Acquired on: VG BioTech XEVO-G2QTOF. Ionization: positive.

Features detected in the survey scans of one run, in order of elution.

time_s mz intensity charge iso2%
537 101.070 1.6e2 - -
537 279.231 3.5e2 - -
538 251.200 1.3e2 - -
538 91.502 2.1e2 - -
538 381.078 1.3e2 - -
538 149.930 1.9e2 - -
538 148.059 1.3e2 - -
539 188.957 1.8e2 - -
539 176.094 1.3e2 - -
539 90.502 2.8e2 - -
539 160.098 1.7e2 - -
539 128.107 1.5e2 - -
539 297.248 1.3e2 - -
540 141.982 3.0e2 - -
540 94.045 1.8e2 - -
540 190.956 1.5e2 - -
541 131.533 1.7e2 - -
541 225.185 1.4e2 - -
541 113.101 1.3e2 - -
541 190.960 1.8e2 - -
541 147.930 1.9e2 - -
541 140.999 1.7e2 - -
541 111.516 1.7e2 - -
541 223.985 1.5e2 - -
542 91.505 2.0e2 - -
542 176.091 2.1e2 - -
542 281.249 1.8e2 - -
542 279.232 2.5e2 - -
542 153.127 1.6e2 - -
542 169.974 1.4e2 - -
542 188.962 1.3e2 - -
543 113.016 3.0e2 - -
543 148.059 2.0e2 - -
543 297.244 2.0e2 - -
543 342.300 1.6e2 - -
543 158.961 2.5e2 - -
543 127.038 1.5e2 - -
543 381.083 1.2e2 - -
543 284.329 2.1e2 - -
543 297.238 1.9e2 - -
